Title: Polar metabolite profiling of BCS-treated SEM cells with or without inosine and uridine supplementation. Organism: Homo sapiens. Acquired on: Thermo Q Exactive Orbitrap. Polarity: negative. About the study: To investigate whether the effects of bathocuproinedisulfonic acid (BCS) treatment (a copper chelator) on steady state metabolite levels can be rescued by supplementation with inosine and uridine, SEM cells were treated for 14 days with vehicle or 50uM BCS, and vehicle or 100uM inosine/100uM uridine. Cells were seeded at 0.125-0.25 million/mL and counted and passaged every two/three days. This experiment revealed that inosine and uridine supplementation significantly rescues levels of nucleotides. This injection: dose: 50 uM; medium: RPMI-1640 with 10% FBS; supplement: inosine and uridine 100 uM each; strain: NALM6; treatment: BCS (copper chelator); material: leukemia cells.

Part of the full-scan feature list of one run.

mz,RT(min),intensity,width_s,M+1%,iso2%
319.048,6.18,6.0e5,38,-,-
307.003,6.18,4.9e5,9,-,-
366.986,6.18,4.4e5,14,-,-
395.045,6.18,3.8e5,16,-,-
203.057,6.18,3.4e5,16,-,-
201.982,6.18,3.2e5,17,-,-
433.044,6.18,2.8e5,12,-,-
351.960,6.18,2.2e5,12,-,-
147.051,6.18,2.2e5,12,-,-
256.047,6.18,1.7e5,9,-,-
394.749,6.20,1.3e6,6,-,-
373.021,6.20,9.3e5,10,-,-
152.986,6.20,8.5e5,13,-,-
306.967,6.20,6.8e5,15,-,-
142.016,6.20,6.6e5,15,-,-
395.989,6.20,6.2e5,13,-,-
395.022,6.20,5.6e5,6,-,-
173.027,6.20,4.7e5,13,-,-
431.063,6.20,4.3e5,9,-,-
335.062,6.20,3.7e5,15,-,-
399.960,6.20,3.3e5,8,-,-
144.003,6.20,3.1e5,17,-,-
372.026,6.20,3.1e5,9,-,-
503.048,6.22,5.6e5,18,-,-
425.003,6.22,3.6e5,13,-,-
74.025,6.22,3.5e5,7,-,-
665.021,6.22,3.2e5,7,-,-
261.974,6.22,2.2e5,14,-,-
290.033,6.22,1.9e5,12,-,-
465.069,6.24,4.4e5,16,-,-
123.010,6.24,2.5e5,13,-,-
139.987,6.24,2.2e5,8,-,-
593.960,6.24,1.9e5,9,-,-
406.992,6.26,1.1e6,13,-,-
187.099,6.26,8.7e5,15,-,-
393.037,6.26,7.6e5,17,-,-
207.052,6.26,7.3e5,16,-,-
276.025,6.26,3.2e5,10,-,-
125.026,6.26,2.6e5,10,-,-
228.979,6.26,2.5e5,14,-,-
322.980,6.26,2.3e5,43,-,-
152.997,6.26,2.2e5,14,-,-
202.041,6.26,1.8e5,12,-,-
365.994,6.28,8.2e5,14,-,-
305.051,6.28,8.0e5,40,-,-
203.038,6.28,6.8e5,17,-,-
365.036,6.28,6.2e5,16,-,-
288.975,6.28,5.6e5,16,-,-
447.059,6.28,5.1e5,14,-,-
113.026,6.28,4.5e5,8,-,-
276.044,6.28,4.1e5,14,-,-
203.021,6.28,3.5e5,12,-,-
699.011,6.28,2.9e5,14,-,-
278.013,6.28,2.7e5,15,-,-
347.043,6.28,2.2e5,6,-,-
107.992,6.28,2.1e5,13,-,-
101.005,6.28,1.5e5,14,-,-
231.051,6.30,1.2e6,17,-,-
382.966,6.30,9.8e5,17,-,-
188.026,6.30,6.5e5,6,-,-
407.064,6.30,3.6e5,12,-,-
137.037,6.30,2.4e5,20,-,-
279.036,6.30,2.1e5,10,-,-
219.015,6.30,1.7e5,10,-,-
172.026,6.32,1.3e6,16,-,-
119.036,6.32,1.3e6,17,-,-
254.016,6.32,1.2e6,15,-,-
87.009,6.32,1.1e6,14,-,-
274.000,6.32,5.2e5,10,-,-
151.027,6.32,4.5e5,9,-,-
247.046,6.32,4.4e5,13,-,-
189.041,6.32,4.3e5,14,-,-
133.016,6.32,4.1e5,21,-,-
187.026,6.32,3.9e5,14,-,-
608.976,6.32,3.3e5,22,-,-
236.005,6.32,3.2e5,13,-,-
144.032,6.32,2.6e5,8,-,-
199.026,6.32,2.5e5,20,-,-
129.058,6.32,1.5e5,15,-,-
291.974,6.32,1.5e5,23,-,-
139.995,6.32,1.2e5,6,-,-
423.058,6.33,1.8e6,24,16,-
115.005,6.33,1.5e6,15,-,-
265.056,6.33,1.1e6,17,-,-
249.062,6.33,6.8e5,46,-,-
293.051,6.33,6.0e5,36,-,-
287.058,6.33,5.3e5,16,-,-
422.062,6.33,5.0e5,18,-,-
493.064,6.33,4.6e5,14,-,-
159.031,6.33,3.7e5,36,-,-
126.021,6.33,3.5e5,13,-,-
322.003,6.33,3.4e5,14,-,-
333.019,6.33,2.6e5,9,-,-
112.014,6.33,2.4e5,23,-,-
345.064,6.33,2.3e5,13,-,-
304.067,6.33,2.3e5,7,-,-
165.998,6.33,2.0e5,8,-,-
340.204,6.33,2.0e5,37,-,-
373.077,6.33,1.9e5,6,-,-
121.001,6.33,1.8e5,37,-,-
276.072,6.33,1.7e5,20,-,-
139.005,6.33,1.7e5,6,-,-
183.000,6.33,1.5e5,18,-,-
156.031,6.33,1.5e5,10,-,-
85.004,6.33,1.4e5,17,-,-
88.004,6.35,1.0e6,8,-,-
460.078,6.35,1.0e6,23,-,-
218.036,6.35,9.9e5,13,-,-
153.021,6.35,6.2e5,25,-,-
162.042,6.35,4.8e5,44,-,-
169.015,6.35,4.1e5,22,-,-
275.997,6.35,3.6e5,10,-,-
367.006,6.35,3.3e5,20,-,-
374.077,6.35,3.2e5,15,-,-
326.188,6.35,2.5e5,88,-,-
153.032,6.35,2.3e5,42,-,-
189.091,6.35,2.2e5,13,-,-
149.047,6.35,1.9e5,17,-,-
112.005,6.35,1.8e5,15,-,-
143.109,6.35,1.7e5,40,-,-
141.021,6.37,9.8e5,17,-,-
151.062,6.37,5.7e5,15,-,-
293.176,6.37,4.0e5,80,-,-
394.915,6.37,3.1e5,8,-,-
379.006,6.37,3.0e5,23,-,-
164.990,6.37,2.4e5,31,-,-
225.041,6.37,2.4e5,32,-,-
573.092,6.37,1.4e5,22,-,-
114.021,6.37,1.4e5,13,-,-
375.074,6.39,1.1e6,14,16,-
71.014,6.39,7.3e5,9,-,-
487.094,6.39,5.8e5,18,37,-
453.088,6.39,4.1e5,21,-,-
379.978,6.39,3.8e5,33,-,-
260.054,6.39,3.6e5,14,-,-
347.026,6.39,3.5e5,20,-,-
241.036,6.39,3.0e5,17,-,-
515.088,6.39,2.9e5,15,-,-
217.016,6.39,2.8e5,42,-,-
679.019,6.39,1.4e5,18,-,-
118.016,6.39,1.3e5,21,-,-
138.003,6.41,1.2e6,33,-,-
407.047,6.41,6.1e5,23,-,-
183.031,6.41,3.8e5,32,-,-
297.046,6.41,3.8e5,15,-,-
475.088,6.41,2.6e5,28,-,-
360.071,6.41,2.6e5,10,-,-
524.078,6.41,2.5e5,28,-,-
143.036,6.41,2.3e5,28,-,-
129.032,6.41,1.9e5,21,-,-
115.078,6.41,1.9e5,37,-,-
213.041,6.41,1.6e5,27,-,-
380.986,6.43,7.6e5,35,-,-
295.885,6.43,3.9e5,30,-,-
297.883,6.43,3.0e5,20,-,-
437.074,6.43,2.8e5,20,-,-
87.009,6.45,1.5e6,8,-,-
405.047,6.45,1.3e6,22,-,-
217.036,6.45,4.7e5,33,-,-
531.116,6.45,3.9e5,17,-,-
398.058,6.45,3.0e5,23,-,-
522.078,6.45,2.4e5,17,-,-
602.004,6.45,1.8e5,16,-,-
530.120,6.45,1.2e5,7,-,-
537.090,6.45,1.0e5,7,-,-
88.004,6.47,1.4e6,14,-,-
320.043,6.47,1.3e6,14,-,-
523.074,6.47,9.8e5,36,-,-
719.037,6.47,3.8e5,29,31,-
593.117,6.47,3.5e5,29,-,-
394.747,6.47,2.6e5,18,-,-
574.111,6.47,2.4e5,14,-,-
87.885,6.47,2.2e5,10,-,-
182.996,6.47,2.0e5,42,-,-
458.902,6.47,1.9e5,14,-,-
215.020,6.49,1.5e6,15,-,-
476.085,6.49,1.3e6,16,19,-
419.065,6.49,4.7e5,17,-,-
242.177,6.49,4.3e5,45,-,-
469.084,6.49,3.7e5,23,-,-
520.075,6.49,2.8e5,13,-,-
136.042,6.49,2.5e5,74,-,-
322.047,6.49,1.9e5,12,-,-
245.972,6.49,1.8e5,29,-,-
201.041,6.51,1.5e6,40,-,-
575.107,6.51,1.0e6,14,21,-
408.047,6.51,9.4e5,29,-,-
421.054,6.51,4.2e5,13,-,-
153.994,6.51,3.5e5,6,-,-
166.016,6.51,2.0e5,28,-,-
260.048,6.51,1.9e5,12,-,-
173.047,6.51,1.6e5,16,-,-
538.085,6.51,1.6e5,7,-,-
284.268,6.51,1.5e5,18,-,-
381.989,6.51,1.4e5,15,-,-
409.026,6.51,1.2e5,19,-,-
505.064,6.53,1.5e6,20,-,-
243.051,6.53,1.2e6,30,16,-
235.046,6.53,1.9e5,25,-,-
451.090,6.53,1.8e5,30,-,-
766.543,6.53,1.5e5,34,-,-
395.181,6.53,1.5e5,5,-,-
846.591,6.53,1.4e5,15,-,-
223.025,6.53,1.4e5,10,-,-
304.048,6.53,1.4e5,16,-,-
198.987,6.53,1.3e5,12,-,-
138.990,6.53,1.3e5,7,-,-
167.006,6.53,1.1e5,12,-,-
87.009,6.55,1.8e6,8,-,-
325.184,6.55,1.1e6,77,-,-
479.085,6.55,7.1e5,23,-,-
349.058,6.55,4.2e5,25,-,-
212.076,6.55,4.2e5,79,-,-
191.057,6.55,3.3e5,10,-,-
260.987,6.55,2.4e5,12,-,-
395.014,6.55,1.9e5,12,-,-
199.171,6.55,1.7e5,30,-,-
435.078,6.55,1.6e5,22,-,-
441.052,6.55,1.4e5,12,-,-
402.060,6.55,1.4e5,17,-,-
151.996,6.55,1.1e5,7,-,-
292.067,6.55,8.7e4,10,-,-
283.264,6.57,6.4e5,76,-,-
113.026,6.57,6.1e5,30,-,-
257.031,6.57,5.9e5,14,-,-
390.049,6.57,5.4e5,22,-,-
378.970,6.57,3.0e5,29,-,-
297.153,6.57,2.9e5,89,-,-
584.977,6.57,2.4e5,21,-,-
214.036,6.57,2.3e5,16,-,-
262.057,6.57,1.8e5,20,-,-
251.077,6.57,1.6e5,29,-,-
183.988,6.57,1.2e5,28,-,-
237.062,6.57,1.2e5,14,-,-
210.034,6.57,1.2e5,16,-,-
251.041,6.57,1.0e5,9,-,-
435.060,6.57,9.3e4,9,-,-
131.036,6.58,1.2e6,14,-,-
424.053,6.58,4.2e5,17,-,-
504.067,6.58,4.0e5,17,-,-
223.047,6.58,2.6e5,25,-,-
184.980,6.58,1.6e5,29,-,-
139.005,6.58,1.3e5,8,-,-
521.059,6.58,1.2e5,8,-,-
278.983,6.58,1.1e5,12,-,-
185.046,6.58,1.0e5,10,-,-
391.068,6.60,2.6e5,23,-,-
221.031,6.60,2.2e5,23,-,-
207.030,6.60,1.9e5,36,-,-
191.030,6.60,1.6e5,15,-,-
100.986,6.60,1.5e5,35,-,-
549.986,6.60,1.4e5,10,-,-
505.102,6.60,1.3e5,12,-,-
365.073,6.60,8.9e4,6,-,-
506.067,6.62,2.9e5,23,-,-
173.094,6.62,2.4e5,14,-,-
127.041,6.62,2.3e5,21,-,-
229.036,6.62,2.1e5,23,-,-
251.997,6.62,1.7e5,17,-,-
249.025,6.62,1.6e5,17,-,-
459.059,6.62,1.5e5,24,-,-
487.054,6.62,1.4e5,19,-,-
108.004,6.62,1.2e5,9,-,-
433.043,6.64,4.8e5,13,-,-
312.172,6.64,2.1e5,37,-,-
151.997,6.64,2.0e5,10,-,-
204.052,6.64,1.3e5,7,-,-
135.972,6.64,1.2e5,13,-,-
701.026,6.64,1.2e5,10,-,-
122.977,6.64,1.1e5,13,-,-
401.057,6.66,7.8e5,32,-,-
350.054,6.66,7.6e5,19,-,-
425.057,6.66,6.7e5,14,23,37
405.084,6.66,5.8e5,22,-,-
808.122,6.66,3.1e5,16,-,-
381.031,6.66,2.4e5,30,-,-
503.084,6.66,2.3e5,17,-,-
403.061,6.66,1.9e5,13,-,-
277.943,6.66,1.9e5,69,-,-
347.043,6.66,1.9e5,32,-,-
361.077,6.66,1.8e5,37,-,-
81.046,6.66,1.7e5,52,-,-
330.052,6.66,1.2e5,7,-,-
334.998,6.66,1.1e5,13,-,-
170.995,6.68,3.7e5,16,-,-
377.053,6.68,3.6e5,22,-,-
820.574,6.68,3.1e5,42,-,-
291.008,6.68,2.4e5,20,-,-
447.059,6.68,1.8e5,28,-,-
443.068,6.68,1.6e5,7,-,-
432.047,6.68,1.2e5,8,-,-
449.074,6.70,6.4e5,27,-,-
173.083,6.70,4.2e5,14,-,-
408.059,6.70,3.2e5,13,-,-
422.003,6.70,3.2e5,29,-,-
171.140,6.70,1.1e5,9,-,-
331.048,6.72,5.5e5,24,19,-
403.555,6.72,4.2e5,17,-,-
382.063,6.72,4.1e5,22,-,-
325.998,6.72,3.5e5,13,-,-
331.067,6.72,3.0e5,22,-,-
493.100,6.72,2.7e5,13,-,-
394.080,6.72,2.4e5,13,-,-
404.086,6.72,2.4e5,17,-,-
227.202,6.72,1.8e5,32,-,-
440.086,6.72,1.6e5,29,-,-
335.062,6.72,1.4e5,10,-,-
215.978,6.72,1.1e5,23,-,-
379.069,6.74,8.1e5,13,-,-
311.062,6.74,2.5e5,43,-,-
391.088,6.74,2.3e5,27,-,-
263.041,6.74,2.2e5,35,-,-
378.073,6.74,1.9e5,12,-,-
406.088,6.74,1.2e5,14,-,-
359.048,6.74,1.0e5,9,-,-
84.009,6.74,1.0e5,6,-,-
210.984,6.74,9.5e4,16,-,-
375.057,6.74,8.8e4,6,-,-
87.009,6.76,1.8e6,10,-,-
226.997,6.76,1.4e6,21,-,-
393.048,6.76,2.0e5,9,-,-
95.980,6.76,1.8e5,30,-,-
448.078,6.76,1.7e5,44,-,-
165.021,6.76,1.7e5,36,-,-
389.073,6.76,1.5e5,19,-,-
230.067,6.76,1.4e5,20,-,-
72.993,6.76,1.4e5,15,-,-
146.019,6.76,1.3e5,12,-,-
393.067,6.76,1.2e5,20,-,-
144.008,6.76,1.2e5,12,-,-
562.994,6.76,1.0e5,7,-,-
88.004,6.78,1.6e6,20,-,-
413.074,6.78,5.2e5,10,-,-
383.100,6.78,3.4e5,7,-,-
465.106,6.78,3.0e5,13,-,-
166.055,6.78,3.0e5,47,-,-
397.079,6.78,2.7e5,13,-,-
410.075,6.78,2.6e5,8,-,-
293.069,6.78,2.5e5,23,-,-
476.072,6.78,1.6e5,14,-,-
509.095,6.78,1.5e5,7,-,-
302.052,6.78,1.4e5,20,-,-
387.078,6.78,1.4e5,7,-,-
846.590,6.78,1.3e5,10,-,-
393.084,6.78,1.1e5,7,-,-
464.109,6.78,9.4e4,6,-,-
433.079,6.80,6.7e5,24,27,-
378.048,6.80,5.8e5,25,-,-
399.095,6.80,4.5e5,7,-,-
394.068,6.80,4.5e5,9,-,-
228.994,6.80,4.2e5,19,-,-
201.052,6.80,4.1e5,17,-,-
495.079,6.80,3.3e5,22,-,-
383.064,6.80,3.1e5,16,-,-
377.072,6.80,2.3e5,17,-,-
267.072,6.80,2.1e5,14,-,-
412.078,6.80,1.6e5,9,-,-
450.078,6.80,1.2e5,8,-,-
365.053,6.82,1.4e6,10,-,-
167.022,6.82,1.0e6,14,-,-
351.074,6.82,9.6e5,10,14,-
382.052,6.82,2.5e5,9,-,-
109.042,6.82,2.5e5,8,-,-
351.038,6.82,2.1e5,13,-,-
330.046,6.82,1.7e5,14,-,-
421.079,6.82,1.7e5,20,-,-
321.064,6.82,1.7e5,13,-,-
432.083,6.82,1.5e5,24,-,-
85.004,6.82,1.5e5,35,-,-
102.056,6.82,1.2e5,8,-,-
353.053,6.84,1.6e6,53,12,-
366.073,6.84,1.2e6,12,-,-
338.078,6.84,1.1e6,13,-,-
249.042,6.84,9.8e5,23,-,-
277.037,6.84,8.8e5,10,-,-
323.079,6.84,8.6e5,14,-,-
369.084,6.84,6.8e5,10,-,-
477.069,6.84,5.4e5,37,-,-
364.057,6.84,3.6e5,10,-,-
350.078,6.84,3.3e5,8,-,-
353.008,6.84,3.3e5,15,-,-
233.048,6.84,3.1e5,13,-,-
467.085,6.84,2.9e5,16,-,-
248.046,6.84,2.9e5,20,-,-
379.032,6.84,2.6e5,20,-,-
322.083,6.84,2.4e5,9,-,-
256.237,6.84,2.4e5,68,-,-
334.058,6.84,2.3e5,20,-,-
193.036,6.84,2.2e5,42,-,-
276.041,6.84,2.1e5,8,-,-
368.089,6.84,2.0e5,8,-,-
365.043,6.84,1.8e5,15,-,-
161.047,6.84,1.8e5,27,-,-
351.057,6.84,1.6e5,12,-,-
101.061,6.84,1.1e5,8,-,-
345.027,6.84,1.1e5,15,-,-
237.125,6.84,8.8e4,6,-,-
641.017,6.85,2.6e5,12,-,-
379.088,6.85,2.0e5,46,-,-
148.995,6.85,1.8e5,42,-,-
